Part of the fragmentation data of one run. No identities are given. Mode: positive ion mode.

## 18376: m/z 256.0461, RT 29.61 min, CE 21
87.0619 7
88.0754 7
194.0093 49
202.0774 42
256.0461 100

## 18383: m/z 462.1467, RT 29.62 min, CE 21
69.0894 11
88.8894 10
93.1114 10
159.1556 13
203.0854 100
321.9855 12
391.7250 11

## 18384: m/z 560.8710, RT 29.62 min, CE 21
158.9646 65
236.0758 50
243.2558 65
359.4386 49
383.6629 54
424.8961 100
560.8711 80

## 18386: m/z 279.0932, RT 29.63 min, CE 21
57.0700 15
93.0003 9
93.0640 10
102.9156 8
149.0233 100
152.9620 9
167.0341 37
174.7884 9
210.0778 9
223.0751 18
251.0697 8
279.0928 78

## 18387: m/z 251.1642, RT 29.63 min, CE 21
98.9844 19
175.1512 17
217.9415 16
219.1146 18
223.0750 22
251.1639 100

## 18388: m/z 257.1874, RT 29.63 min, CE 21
86.9580 12
140.8684 11
195.0123 14
203.0855 77
228.8218 11
257.1880 100

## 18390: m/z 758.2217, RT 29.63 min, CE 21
149.0450 4
221.0847 6
225.0428 4
239.0951 5
281.0517 11
299.0616 31
341.0176 4
344.9778 3
355.0709 11
359.0292 14
415.0366 12
429.0884 11
503.1079 10
758.2214 100

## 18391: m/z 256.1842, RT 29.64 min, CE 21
69.0125 2
85.0923 2
147.0945 2
194.0091 15
203.0850 16
256.1842 100

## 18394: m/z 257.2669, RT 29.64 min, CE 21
66.8978 6
87.9986 7
125.0015 6
257.2669 100

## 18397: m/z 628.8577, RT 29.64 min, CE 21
100.9645 100
305.2750 93
492.8851 88
521.9964 88
606.0906 97

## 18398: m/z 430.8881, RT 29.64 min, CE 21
80.9132 12
98.9842 16
99.8585 11
158.9642 32
203.0854 100
239.7841 11
263.0927 11
289.2274 10
388.3622 10

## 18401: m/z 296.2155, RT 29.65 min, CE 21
90.9765 15
107.0842 5
125.1075 15
129.9640 5
207.1854 46
296.2155 100

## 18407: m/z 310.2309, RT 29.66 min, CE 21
58.9639 18
79.8906 18
87.8830 18
107.8678 20
203.0858 100
207.1860 48
310.2311 81

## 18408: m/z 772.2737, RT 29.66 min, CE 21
163.0922 18
203.0854 100
267.1907 16
554.0266 17
729.6055 19
772.2740 46

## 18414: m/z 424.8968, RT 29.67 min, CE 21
51.0591 28
108.0607 31
158.9641 100
159.1455 31
221.1413 32
326.7913 31
418.9203 32
424.8959 99

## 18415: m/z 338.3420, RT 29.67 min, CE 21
88.0060 7
119.8454 7
207.0000 8
338.3416 100

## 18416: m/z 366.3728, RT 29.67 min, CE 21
69.0367 17
116.9187 19
118.0667 19
145.9208 16
253.8803 19
261.0933 21
301.8138 20
323.7360 21
366.3730 100

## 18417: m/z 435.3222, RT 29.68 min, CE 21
158.8945 14
203.0861 100
220.9374 14
226.0848 16
229.1942 13

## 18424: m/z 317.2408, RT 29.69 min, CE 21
71.9268 20
91.0009 31
102.1277 100
195.2099 24
269.7544 21
299.1624 23

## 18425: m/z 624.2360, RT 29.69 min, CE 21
78.9196 29
214.0710 29
221.0841 40
225.0428 39
229.2371 32
239.0946 36
255.9651 29
389.7588 29
418.7140 33
532.8005 30
534.3630 35
585.9004 32
614.0773 29
624.2349 100

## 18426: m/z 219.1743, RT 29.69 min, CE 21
127.1182 5
203.0856 31
219.1744 100

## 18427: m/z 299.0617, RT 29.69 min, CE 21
73.9937 68
83.1179 76
216.0997 71
293.7619 68
299.0632 100

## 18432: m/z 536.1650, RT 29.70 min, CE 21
82.0532 15
116.0579 17
182.0117 17
203.0852 100
205.0974 16
285.8369 17
299.0626 41
337.8980 16
416.2368 21
437.1721 18
536.1647 65

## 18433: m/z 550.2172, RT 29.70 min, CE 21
149.1561 16
203.0854 100
221.0839 20
225.8689 15
239.0963 21
306.9977 15
307.8293 14
344.2896 15
348.6664 14

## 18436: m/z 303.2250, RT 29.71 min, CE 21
52.8146 30
102.1278 100
144.4940 29
196.6535 31

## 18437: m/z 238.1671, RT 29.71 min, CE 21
54.9684 7
83.0732 6
95.9525 6
118.0003 6
131.0857 22
132.0889 23
238.1671 100

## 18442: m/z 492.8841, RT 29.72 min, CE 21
102.1277 100
158.9643 25
203.0857 39
244.8188 7
492.8818 12

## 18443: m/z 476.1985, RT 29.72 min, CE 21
62.9295 97
76.0327 80
88.1100 80
216.2578 90
264.3141 81
278.9268 84
463.0775 100

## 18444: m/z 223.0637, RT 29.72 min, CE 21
73.0778 22
86.9488 18
149.0229 38
167.0636 20
202.0897 41
223.0633 100

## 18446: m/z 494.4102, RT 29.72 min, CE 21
60.7738 77
67.3996 71
91.2518 94
113.2510 78
134.5000 72
161.1528 71
163.6190 75
198.2799 74
222.7041 80
258.3542 100
278.3783 79
316.4131 81
329.5399 75

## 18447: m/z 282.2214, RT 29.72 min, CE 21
50.3360 19
51.7286 21
58.3538 21
90.2095 22
90.9767 34
95.3334 21
100.0413 21
142.2894 24
282.2221 100

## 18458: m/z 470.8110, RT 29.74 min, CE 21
83.0676 20
98.0791 22
120.1262 22
203.0849 100

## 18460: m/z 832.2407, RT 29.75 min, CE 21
149.0451 7
167.0561 5
221.0846 8
239.0949 12
281.0514 7
299.0609 10
355.0703 46
359.0284 10
415.0358 10
429.0896 7
595.1888 5
660.3838 5
832.2398 100

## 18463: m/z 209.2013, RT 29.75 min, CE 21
76.9507 2
119.0858 2
209.2013 100

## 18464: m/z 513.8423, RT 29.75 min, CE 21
91.0238 100
217.9977 80
249.2462 95
286.2818 83
286.8559 76
296.1254 85
310.1512 81
354.3247 91
376.1331 74
408.7866 84
471.7961 99

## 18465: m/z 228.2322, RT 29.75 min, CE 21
57.1463 7
68.2798 6
86.4469 6
108.0749 6
117.4091 6
139.0669 6
216.5198 7
228.2323 100

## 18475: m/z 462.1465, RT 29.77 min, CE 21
56.0143 100
117.8856 84
158.1979 97
211.9060 89
276.7999 93
422.2281 97

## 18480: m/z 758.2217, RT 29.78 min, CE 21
149.0450 8
167.0552 6
221.0845 5
225.0431 7
239.0951 6
281.0502 11
299.0617 32
341.0175 4
355.0702 17
359.0282 17
415.0370 10
429.0886 14
503.1086 13
758.2218 100

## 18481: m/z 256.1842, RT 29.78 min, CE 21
100.0792 2
133.9166 2
140.8676 2
141.9188 2
194.0092 16
256.1841 100

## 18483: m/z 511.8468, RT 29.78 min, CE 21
86.0958 91
112.1343 78
361.7040 100
408.8010 79

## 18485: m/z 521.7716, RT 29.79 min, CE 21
170.0045 15
202.0777 100
244.7224 18
330.8441 20
401.7975 18
498.3643 16

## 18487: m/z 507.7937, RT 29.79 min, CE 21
73.9146 18
75.0620 20
94.1120 18
202.0779 100
203.0855 19

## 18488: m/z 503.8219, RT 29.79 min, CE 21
59.0489 19
193.0083 20
202.0784 100

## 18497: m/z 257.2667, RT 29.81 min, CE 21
62.0699 9
99.9289 7
147.9044 8
148.9301 7
202.0777 35
203.0849 11
257.2670 100

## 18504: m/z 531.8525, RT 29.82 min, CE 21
59.9790 20
119.9044 21
184.1913 21
186.0810 27
191.7816 23
202.0775 100
203.0829 34
209.1483 22
265.8864 20

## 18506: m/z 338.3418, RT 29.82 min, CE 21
57.9454 10
102.9789 10
173.1826 11
202.0777 75
203.0854 11
233.2250 9
270.2234 9
338.3420 100

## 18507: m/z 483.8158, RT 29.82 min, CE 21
72.0292 18
82.0811 17
169.0148 18
179.7859 21
184.7891 17
202.0776 100
213.1661 19
352.0657 18

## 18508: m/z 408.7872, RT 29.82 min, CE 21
95.9601 13
101.8583 13
104.9492 14
151.1684 14
153.0139 14
162.0985 17
202.0777 100
290.7965 16
294.8391 14
318.7921 37

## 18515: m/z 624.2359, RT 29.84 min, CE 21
149.0448 31
179.8371 29
191.9496 27
221.0844 61
225.0436 38
239.0941 52
260.7391 26
459.2256 24
611.6547 25
624.2356 100

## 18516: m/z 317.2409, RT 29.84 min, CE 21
64.9906 34
73.9090 25
102.1278 100
134.9274 24
135.0948 23
186.8140 27

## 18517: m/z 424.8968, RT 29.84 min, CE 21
53.9276 10
58.9733 10
87.8831 10
109.0698 10
113.9754 10
158.9642 33
203.0853 100
262.7365 13
269.3025 12
288.9216 14
424.8977 19

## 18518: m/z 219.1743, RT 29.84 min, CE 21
60.9051 5
115.9108 6
180.0318 7
210.9683 6
219.1742 100

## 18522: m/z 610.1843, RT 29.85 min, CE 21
69.0660 7
172.0254 8
184.9217 7
239.0953 12
281.0516 9
285.0109 14
299.0620 10
355.0699 58
366.7231 8
415.0360 11
610.1845 100

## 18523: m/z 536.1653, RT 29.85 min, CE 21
137.9487 30
295.1542 28
299.0620 64
356.8577 24
415.0380 30
536.1656 100

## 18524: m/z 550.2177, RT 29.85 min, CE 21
140.0071 69
149.8999 82
217.0414 85
221.0849 74
286.3442 78
369.1225 100
510.5144 83

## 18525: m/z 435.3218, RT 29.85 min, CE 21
74.9097 83
146.9835 79
239.1559 100
270.0365 81
285.8259 82
383.3567 75

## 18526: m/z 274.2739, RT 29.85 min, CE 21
81.9083 10
82.9103 12
274.2746 100

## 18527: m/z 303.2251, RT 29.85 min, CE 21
55.0737 41
90.0190 36
102.1279 100
150.1379 38

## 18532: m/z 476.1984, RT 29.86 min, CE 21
135.9323 88
158.9642 100
189.9606 79
280.2270 97
347.3831 87
444.7129 86

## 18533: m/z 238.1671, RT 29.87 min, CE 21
51.9731 6
90.9464 6
131.0855 16
132.0888 20
151.0089 7
165.0826 9
238.1671 100

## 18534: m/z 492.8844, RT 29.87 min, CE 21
80.0110 7
92.0327 9
102.1277 100
110.8762 7
151.8133 7
158.9640 17
161.9306 8
189.1509 7
233.7322 8
259.9295 7
279.2685 8
483.4540 10
492.8810 13

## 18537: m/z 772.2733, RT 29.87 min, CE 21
126.8364 71
137.1206 91
139.8738 83
188.9760 94
329.1772 75
334.9828 77
772.2803 100

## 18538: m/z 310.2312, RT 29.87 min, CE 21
54.9598 19
58.0046 21
63.9131 20
119.0132 21
203.0856 100
207.1857 44
240.7695 23
310.2314 83

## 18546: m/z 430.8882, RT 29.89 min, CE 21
98.9843 39
158.9643 55
203.0858 100
206.8896 21
371.1209 22
430.8874 31

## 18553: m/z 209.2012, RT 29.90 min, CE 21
52.0729 2
84.0039 2
121.9781 2
132.1208 2
135.0804 3
164.8635 2
203.0857 14
209.2012 100

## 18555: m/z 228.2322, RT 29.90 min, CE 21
50.9817 6
139.8581 6
228.2322 100

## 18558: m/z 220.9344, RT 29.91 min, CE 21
90.9768 74
108.9789 18
155.1091 19
163.1110 19
203.0854 100
220.9346 33

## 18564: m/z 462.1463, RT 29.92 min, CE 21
84.9563 96
218.0834 100
269.9307 84
434.4778 93
445.1199 85

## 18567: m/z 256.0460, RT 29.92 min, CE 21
50.0040 7
108.9552 7
187.9691 7
194.0091 57
201.0681 8
256.0459 100

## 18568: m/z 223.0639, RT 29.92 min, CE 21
149.0230 20
223.0633 100

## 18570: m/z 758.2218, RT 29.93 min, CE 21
149.0449 6
167.0555 5
203.0853 15
221.0839 8
239.0950 5
281.0511 11
299.0618 28
341.0180 4
355.0704 9
359.0287 15
415.0360 14
429.0880 12
503.1067 11
758.2215 100

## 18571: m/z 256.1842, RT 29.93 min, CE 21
64.9774 2
176.8362 2
194.0093 8
256.1841 100

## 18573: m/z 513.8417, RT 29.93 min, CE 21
74.8872 98
150.0207 93
203.0705 84
215.9437 100
286.3227 90

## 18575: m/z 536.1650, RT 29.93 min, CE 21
67.9423 91
85.0262 87
94.0762 77
108.0182 100
330.7381 95
411.6890 94
462.5176 95

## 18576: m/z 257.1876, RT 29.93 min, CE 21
143.8936 17
149.1074 11
195.0116 19
200.7720 12
203.0856 64
257.1877 100

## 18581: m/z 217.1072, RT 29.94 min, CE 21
49.0223 6
79.0684 7
155.0702 22
173.0807 27
217.1060 100

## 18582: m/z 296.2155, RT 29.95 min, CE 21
90.9768 12
125.1073 14
141.8421 7
207.1856 48
296.2156 100

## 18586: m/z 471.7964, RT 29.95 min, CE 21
66.0569 12
73.9806 13
144.8524 14
203.0850 100
214.9155 13
329.3217 15
356.2568 16

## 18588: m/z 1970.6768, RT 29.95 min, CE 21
156.2304 80
182.7348 91
189.4052 76
251.3874 76
354.8768 86
403.3571 91
549.3846 93
579.8489 85
708.6550 89
1354.8016 100
1816.1893 88

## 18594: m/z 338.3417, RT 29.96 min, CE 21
52.0997 9
52.6710 10
64.6427 10
79.4804 10
93.4099 9
203.0857 77
208.3336 9
335.1791 9
338.3416 100

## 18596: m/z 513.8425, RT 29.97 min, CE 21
58.9335 14
200.0629 19
203.0853 100
233.1891 17
338.7914 15
353.9065 16
461.4016 14
509.5927 16

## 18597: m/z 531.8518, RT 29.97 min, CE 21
71.0713 94
213.9849 89
221.9662 87
271.9598 88
279.3311 91
301.8194 99
374.1625 100

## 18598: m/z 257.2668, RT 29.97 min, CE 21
129.8926 7
138.0188 8
187.0845 7
257.2671 100

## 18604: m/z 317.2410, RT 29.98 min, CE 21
60.9441 56
102.1280 100
299.1611 83

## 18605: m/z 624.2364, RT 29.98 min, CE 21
221.0844 68
239.0951 52
339.0745 40
352.9296 33
369.1198 64
624.2361 100

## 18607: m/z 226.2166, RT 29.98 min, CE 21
90.9765 17
102.0078 11
158.9635 15
226.2166 100

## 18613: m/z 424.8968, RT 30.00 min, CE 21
64.9774 21
158.9550 17
158.9637 88
163.0265 19
203.0850 100
261.2606 17
288.9221 29
400.0412 17
424.8964 44

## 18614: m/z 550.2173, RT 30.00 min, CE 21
58.9468 15
146.1668 16
157.8243 15
202.0775 100
203.0846 19
221.0832 14
239.0947 13
301.0333 17
303.3661 14
322.0011 14
328.7938 14
499.4871 16
550.2188 15

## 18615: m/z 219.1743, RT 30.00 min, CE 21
61.0792 6
202.0775 41
214.1542 6
219.1744 100

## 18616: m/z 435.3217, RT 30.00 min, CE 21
58.0564 18
202.0778 100
273.7455 15
322.2583 17

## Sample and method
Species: Homo sapiens; human cytomegalovirus
Instrument: Thermo Orbitrap Exploris 240
Preparation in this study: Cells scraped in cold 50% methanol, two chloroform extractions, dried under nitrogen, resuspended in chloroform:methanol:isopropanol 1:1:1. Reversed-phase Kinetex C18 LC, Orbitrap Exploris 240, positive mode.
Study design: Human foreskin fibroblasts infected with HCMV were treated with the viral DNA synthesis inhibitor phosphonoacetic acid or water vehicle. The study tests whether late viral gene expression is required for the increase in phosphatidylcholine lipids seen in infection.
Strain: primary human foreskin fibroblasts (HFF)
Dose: 100 ug/mL
Treatment: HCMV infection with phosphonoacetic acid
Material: cultured primary fibroblast cells
Time: 72 hours post infection
Method: positive mode, reversed phase C18
Data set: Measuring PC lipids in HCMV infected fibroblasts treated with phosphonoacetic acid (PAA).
